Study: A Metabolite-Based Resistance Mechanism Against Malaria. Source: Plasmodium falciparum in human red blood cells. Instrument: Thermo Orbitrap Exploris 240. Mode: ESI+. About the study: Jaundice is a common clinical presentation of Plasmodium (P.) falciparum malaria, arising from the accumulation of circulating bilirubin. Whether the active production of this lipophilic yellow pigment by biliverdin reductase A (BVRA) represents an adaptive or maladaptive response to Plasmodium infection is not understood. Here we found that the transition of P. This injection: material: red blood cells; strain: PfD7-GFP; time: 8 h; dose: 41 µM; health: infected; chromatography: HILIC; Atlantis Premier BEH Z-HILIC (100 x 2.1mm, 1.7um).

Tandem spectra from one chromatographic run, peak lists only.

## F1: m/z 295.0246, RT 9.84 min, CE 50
M/Z, INTENSITY
295.0241, 10000
113.3543, 2268
55.5771, 2113
63.9687, 1910
189.6354, 1852
185.5770, 1761
197.2010, 1711

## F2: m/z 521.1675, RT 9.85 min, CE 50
M/Z, INTENSITY
283.0694, 10000
261.0885, 1095
261.0501, 795
89.0529, 780
407.7860, 764
254.0311, 752
135.0833, 750

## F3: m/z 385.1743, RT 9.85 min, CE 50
M/Z, INTENSITY
239.1079, 10000
97.0340, 5352
225.8563, 4587
166.1961, 4226

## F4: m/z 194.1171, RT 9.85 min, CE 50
M/Z, INTENSITY
135.0439, 10000
194.1175, 4924
58.0649, 3442
107.0492, 2391

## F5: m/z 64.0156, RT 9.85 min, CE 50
M/Z, INTENSITY
41.8920, 10000
60.9998, 8999
59.3360, 8867

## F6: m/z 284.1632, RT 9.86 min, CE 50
M/Z, INTENSITY
239.1062, 10000
240.1100, 4277
131.1179, 1884
196.9004, 777

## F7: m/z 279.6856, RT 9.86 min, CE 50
M/Z, INTENSITY
58.0651, 10000
206.1523, 9219
70.0652, 6763
120.0809, 6650
84.0806, 5454
220.8232, 4524

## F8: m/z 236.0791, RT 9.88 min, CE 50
M/Z, INTENSITY
149.0114, 10000
236.0809, 6694
177.0657, 6387
147.0952, 2612

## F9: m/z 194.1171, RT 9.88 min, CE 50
M/Z, INTENSITY
45.0334, 10000
89.0600, 2983
136.0472, 1836
45.8960, 1757
94.5895, 1648
135.6145, 1343

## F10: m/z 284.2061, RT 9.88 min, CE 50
M/Z, INTENSITY
239.1051, 10000
240.1091, 4998
131.1177, 1777
114.9691, 1671
166.8314, 1627

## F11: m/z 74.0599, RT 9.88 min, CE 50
M/Z, INTENSITY
46.0650, 10000

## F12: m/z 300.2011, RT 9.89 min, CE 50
M/Z, INTENSITY
143.1655, 10000
279.7586, 8560
52.0105, 8545
262.7014, 8511

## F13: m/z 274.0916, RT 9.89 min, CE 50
M/Z, INTENSITY
97.0286, 10000
122.8781, 8999
209.6249, 8789
114.3318, 8770

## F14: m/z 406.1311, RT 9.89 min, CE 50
M/Z, INTENSITY
406.1345, 10000
83.2870, 3054
261.3829, 2656
54.9417, 2620
59.7520, 2473
51.9866, 2416
73.6967, 2390
171.4751, 2383
56.7175, 2375

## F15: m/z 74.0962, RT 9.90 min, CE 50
M/Z, INTENSITY
74.0963, 10000
46.0650, 1087

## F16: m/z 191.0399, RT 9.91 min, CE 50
M/Z, INTENSITY
191.0406, 10000
66.8903, 2568
56.0253, 2373
62.9922, 2335
51.9947, 2317

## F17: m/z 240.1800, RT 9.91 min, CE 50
M/Z, INTENSITY
132.1213, 10000
88.0756, 5438
71.0685, 5348
89.0791, 5194
131.1183, 4425
152.0374, 3979
70.0650, 3910
113.1035, 2715

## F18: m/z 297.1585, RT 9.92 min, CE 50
M/Z, INTENSITY
59.0603, 10000
239.1078, 1694
117.6128, 1481
260.5727, 1393
58.6535, 1367
90.3902, 1357
51.5698, 1348

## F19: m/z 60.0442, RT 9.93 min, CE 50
M/Z, INTENSITY
60.0443, 10000
43.0178, 3882
42.0337, 272

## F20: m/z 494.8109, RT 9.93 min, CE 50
M/Z, INTENSITY
82.7555, 10000
404.1445, 7866
117.5158, 7690
169.2699, 7510
57.9914, 7422
90.3475, 7324
229.9104, 7065
56.6920, 6421

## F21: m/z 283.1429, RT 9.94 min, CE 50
M/Z, INTENSITY
239.1059, 10000
84.9259, 955
205.2479, 934

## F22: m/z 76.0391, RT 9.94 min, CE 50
M/Z, INTENSITY
76.0394, 10000
45.0999, 3228
63.3386, 2896
67.4007, 2720

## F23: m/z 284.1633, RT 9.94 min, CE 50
M/Z, INTENSITY
239.1057, 10000
62.7093, 4402
114.7474, 4272

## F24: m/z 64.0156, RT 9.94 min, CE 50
M/Z, INTENSITY
60.2513, 10000

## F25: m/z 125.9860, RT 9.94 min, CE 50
M/Z, INTENSITY
108.0446, 10000
113.1576, 3398
49.0267, 2318
78.8038, 2222
44.3097, 2205

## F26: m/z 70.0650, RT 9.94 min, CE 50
M/Z, INTENSITY
70.0653, 10000
49.5207, 1989

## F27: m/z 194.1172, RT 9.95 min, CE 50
M/Z, INTENSITY
135.0440, 10000
194.1175, 5645
58.0651, 2391
107.0494, 1710

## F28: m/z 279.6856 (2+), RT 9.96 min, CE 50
M/Z, INTENSITY
279.6852, 10000
70.0657, 3438
84.0804, 3242
69.0622, 3030
337.8680, 2952
483.0578, 2786
515.0757, 2705
85.1868, 2375

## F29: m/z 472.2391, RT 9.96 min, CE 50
M/Z, INTENSITY
86.0964, 10000
84.0806, 3599
350.7109, 2179
451.1944, 2163

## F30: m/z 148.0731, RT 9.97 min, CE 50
M/Z, INTENSITY
85.0475, 10000
131.0534, 5679
84.0442, 3818

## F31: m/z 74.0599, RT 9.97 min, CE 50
M/Z, INTENSITY
46.0650, 10000

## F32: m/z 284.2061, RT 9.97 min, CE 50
M/Z, INTENSITY
239.1054, 10000
185.1312, 6255
117.2406, 5801
74.1352, 5674
240.1038, 5532
218.2891, 5415
61.4211, 5410
99.6112, 5122
111.1882, 5068
57.3822, 4817

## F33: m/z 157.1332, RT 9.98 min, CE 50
M/Z, INTENSITY
63.7578, 10000

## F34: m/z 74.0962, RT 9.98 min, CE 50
M/Z, INTENSITY
74.0963, 10000
46.0650, 1102

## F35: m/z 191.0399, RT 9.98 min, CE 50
M/Z, INTENSITY
191.0404, 10000
126.9054, 1400
48.2333, 1327
103.8188, 1268
99.1793, 1250
68.1872, 1178
118.4196, 1177

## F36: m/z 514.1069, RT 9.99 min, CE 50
M/Z, INTENSITY
196.9755, 10000
324.0503, 9624
195.9904, 9434
168.9431, 9248
369.0445, 7847
177.9825, 5371
342.7957, 5049

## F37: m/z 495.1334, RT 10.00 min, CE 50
M/Z, INTENSITY
159.0063, 10000
284.8076, 6543
431.8159, 5864
64.8875, 5581

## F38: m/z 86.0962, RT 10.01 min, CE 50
M/Z, INTENSITY
86.0965, 10000
44.0493, 3770

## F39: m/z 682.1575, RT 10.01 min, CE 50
M/Z, INTENSITY
318.9834, 10000
347.0154, 7339
374.0033, 6855
512.3715, 6431
486.8493, 6387
451.3659, 6250
355.9949, 5708
191.0383, 5532
674.8878, 5439

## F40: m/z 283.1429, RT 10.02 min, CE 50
M/Z, INTENSITY
239.1061, 10000
141.8134, 2410
89.0599, 2341
269.9171, 2322

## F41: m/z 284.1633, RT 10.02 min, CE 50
M/Z, INTENSITY
239.1055, 10000
95.1767, 9702
188.7105, 9546
122.9346, 8994
118.9863, 8530
182.5495, 8105

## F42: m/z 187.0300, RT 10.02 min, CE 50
M/Z, INTENSITY
119.9751, 10000
118.9676, 5151
46.1264, 3530
138.4030, 3489
62.0106, 3096
164.3875, 3083

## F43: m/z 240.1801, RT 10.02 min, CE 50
M/Z, INTENSITY
132.1208, 10000
70.0653, 7959
131.1182, 7565

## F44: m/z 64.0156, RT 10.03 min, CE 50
M/Z, INTENSITY
45.7962, 10000
53.3886, 8633
43.6000, 8506
57.6537, 7314

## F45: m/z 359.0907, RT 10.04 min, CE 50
M/Z, INTENSITY
191.0407, 10000
67.2064, 1494
316.8416, 1471

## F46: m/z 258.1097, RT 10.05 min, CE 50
M/Z, INTENSITY
104.1070, 10000
124.9996, 4517
86.0966, 3464
184.0732, 1831
258.1099, 1345

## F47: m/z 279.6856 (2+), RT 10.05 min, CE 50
M/Z, INTENSITY
279.6859, 10000
204.6391, 4573
84.1861, 4243
94.1312, 4128

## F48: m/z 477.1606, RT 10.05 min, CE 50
M/Z, INTENSITY
156.9061, 10000
196.1776, 9980
84.7074, 9834
129.5540, 9712
65.5128, 9639
98.2767, 9595
241.2888, 9497
122.6601, 8901
113.6656, 8740
74.4821, 8359

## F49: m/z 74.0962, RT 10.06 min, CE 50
M/Z, INTENSITY
74.0963, 10000
46.0650, 1055

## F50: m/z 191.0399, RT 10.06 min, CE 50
M/Z, INTENSITY
191.0405, 10000
173.0303, 3171
70.7716, 1732
55.2792, 1512
159.8447, 1471

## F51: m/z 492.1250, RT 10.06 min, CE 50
M/Z, INTENSITY
100.0040, 10000
180.4832, 9995
163.3829, 9565

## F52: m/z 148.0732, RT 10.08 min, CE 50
M/Z, INTENSITY
85.0476, 10000
131.0535, 4956
84.0442, 3530
102.0744, 510

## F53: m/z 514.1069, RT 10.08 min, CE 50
M/Z, INTENSITY
310.5157, 10000
324.0514, 9102
357.3388, 7979
215.4603, 7749
413.3038, 7617
94.8155, 6860

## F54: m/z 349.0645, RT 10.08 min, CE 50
M/Z, INTENSITY
159.0064, 10000
116.0004, 4722
92.1953, 3533
189.3057, 3384
84.6748, 3203
198.5847, 3142
71.5135, 3135
81.1833, 2988
245.4474, 2949
168.3462, 2935
93.8360, 2876
88.7808, 2808
79.8160, 2759

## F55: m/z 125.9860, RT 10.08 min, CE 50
M/Z, INTENSITY
108.0445, 10000
95.2673, 2690
83.5391, 2489
60.5257, 2466
48.4500, 2419
47.7516, 2378
78.9814, 2239

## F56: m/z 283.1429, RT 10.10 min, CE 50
M/Z, INTENSITY
239.1064, 10000
89.0598, 3325
58.9489, 3306
105.0768, 3291
149.0347, 3271

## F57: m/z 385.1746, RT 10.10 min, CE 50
M/Z, INTENSITY
130.4654, 10000
239.1062, 9614
86.8773, 8516
59.2211, 8452
84.2526, 8335

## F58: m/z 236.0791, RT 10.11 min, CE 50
M/Z, INTENSITY
236.0808, 10000
177.0664, 9204
149.0111, 8486
194.6531, 8320
108.8376, 7959
88.8172, 7759
84.2647, 7695

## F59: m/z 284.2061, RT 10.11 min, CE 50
M/Z, INTENSITY
136.7533, 10000
51.4993, 9492
170.0684, 8818
50.0438, 8706

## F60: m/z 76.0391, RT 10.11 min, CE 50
M/Z, INTENSITY
76.1031, 10000
76.0395, 9600

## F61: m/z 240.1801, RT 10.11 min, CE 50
M/Z, INTENSITY
132.1221, 10000
91.5647, 7734

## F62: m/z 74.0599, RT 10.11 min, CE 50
M/Z, INTENSITY
46.0651, 10000
74.0600, 557

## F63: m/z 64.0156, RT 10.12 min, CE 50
M/Z, INTENSITY
43.7008, 10000
40.6021, 8892

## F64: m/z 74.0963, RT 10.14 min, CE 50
M/Z, INTENSITY
74.0964, 10000
46.0650, 1117

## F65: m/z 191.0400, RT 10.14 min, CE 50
M/Z, INTENSITY
191.0417, 10000
112.5266, 7773
169.9828, 7759
47.6899, 7363
51.4753, 6943

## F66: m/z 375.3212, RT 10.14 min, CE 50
M/Z, INTENSITY
240.2245, 10000
126.8819, 9878
68.0447, 9644
94.9275, 9263

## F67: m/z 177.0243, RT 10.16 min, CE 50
M/Z, INTENSITY
177.0260, 10000
159.9978, 8804
84.0163, 6431
76.9889, 5723
56.0266, 5669

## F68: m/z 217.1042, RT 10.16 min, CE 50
M/Z, INTENSITY
60.7110, 10000
211.5552, 9331
84.0176, 9111
88.5735, 7979
108.3541, 7920

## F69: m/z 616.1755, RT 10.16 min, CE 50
M/Z, INTENSITY
616.1727, 10000
498.1513, 7598
557.1616, 4636
497.1416, 3882
181.2111, 1874
305.7346, 1731
145.8115, 1730
508.7507, 1726
511.6158, 1659
127.8894, 1498

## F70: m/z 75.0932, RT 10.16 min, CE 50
M/Z, INTENSITY
47.0683, 10000
46.0650, 9049
64.3680, 3091
49.7734, 2819

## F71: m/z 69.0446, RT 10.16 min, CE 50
M/Z, INTENSITY
69.0447, 10000
53.7948, 1049

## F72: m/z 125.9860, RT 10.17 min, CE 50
M/Z, INTENSITY
108.0449, 10000
67.6908, 2800
41.7961, 2561
68.5392, 2546
44.3002, 2283

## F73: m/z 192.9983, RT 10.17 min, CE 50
M/Z, INTENSITY
82.0190, 10000
107.5131, 9482
90.5074, 9458
60.4357, 9009
143.3246, 8999
137.8952, 8975
51.6904, 8965
59.2892, 8853

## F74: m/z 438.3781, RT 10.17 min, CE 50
M/Z, INTENSITY
57.5286, 10000
59.7203, 7402
177.3640, 7041
57.6593, 6914
76.6002, 6909
67.5450, 6577
75.1704, 6392
55.8854, 6357
56.6121, 5874
56.6172, 5781

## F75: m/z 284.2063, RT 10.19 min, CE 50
M/Z, INTENSITY
86.0968, 10000
236.0730, 5059
213.2363, 4690
66.9689, 4604
73.9662, 4238

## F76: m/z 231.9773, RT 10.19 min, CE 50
M/Z, INTENSITY
124.5990, 10000
162.0778, 9780
59.7177, 8389

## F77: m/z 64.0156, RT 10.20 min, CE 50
M/Z, INTENSITY
54.6796, 10000
41.7464, 9458
56.9586, 8804
47.4214, 8691
55.5281, 8691
44.4983, 8579
58.6141, 8564
48.5603, 8418
45.8263, 8081
53.8053, 7939
46.4215, 7910
62.2425, 7871
47.1816, 7861
43.6831, 7822

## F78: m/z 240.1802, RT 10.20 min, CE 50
M/Z, INTENSITY
96.0727, 10000
237.9263, 9901
50.0715, 9369

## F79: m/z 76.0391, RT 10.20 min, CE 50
M/Z, INTENSITY
76.0394, 10000
50.8233, 5635

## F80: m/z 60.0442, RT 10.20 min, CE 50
M/Z, INTENSITY
60.0443, 10000
43.0178, 3550
42.0339, 216

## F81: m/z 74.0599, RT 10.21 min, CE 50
M/Z, INTENSITY
46.0651, 10000

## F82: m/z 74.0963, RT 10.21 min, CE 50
M/Z, INTENSITY
74.0963, 10000
46.0650, 1117

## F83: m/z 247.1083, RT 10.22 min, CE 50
M/Z, INTENSITY
247.1102, 10000
113.6732, 8555
52.2111, 8369
64.0234, 7837
54.2576, 7456
63.0355, 7354

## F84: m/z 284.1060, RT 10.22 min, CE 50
M/Z, INTENSITY
284.1074, 10000
86.0964, 9810
184.0733, 6455
124.9998, 5068
101.0401, 4604
159.9057, 3533
51.9668, 3015

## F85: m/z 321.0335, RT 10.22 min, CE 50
M/Z, INTENSITY
144.9904, 10000
254.9262, 7275
180.7243, 6821
277.6513, 6260
130.1998, 6074
178.5465, 6069
57.6856, 5669
138.2801, 5283

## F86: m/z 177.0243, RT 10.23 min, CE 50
M/Z, INTENSITY
177.0242, 10000
159.9984, 4697
89.7345, 4307
87.4623, 4146
124.7071, 3752
62.9950, 3354

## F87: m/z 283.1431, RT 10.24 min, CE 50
M/Z, INTENSITY
239.1064, 10000
171.1433, 6680
120.1432, 6440
97.1240, 5938
89.8968, 5835
89.1263, 5830

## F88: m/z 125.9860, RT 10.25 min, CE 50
M/Z, INTENSITY
108.0444, 10000
53.1084, 3142
94.7620, 3003
48.0845, 2747

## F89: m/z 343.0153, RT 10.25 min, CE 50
M/Z, INTENSITY
166.9728, 10000
281.9986, 7920
64.7990, 6528
155.7404, 6426
131.5835, 6323
78.5194, 6050

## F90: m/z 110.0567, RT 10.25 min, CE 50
M/Z, INTENSITY
63.0481, 10000
110.0595, 2303
45.0375, 1857
92.0462, 1151
106.0189, 810
107.8471, 789

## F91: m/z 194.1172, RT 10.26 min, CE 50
M/Z, INTENSITY
135.0437, 10000
194.1167, 5483
58.0652, 2441
107.0492, 2045
50.0103, 580
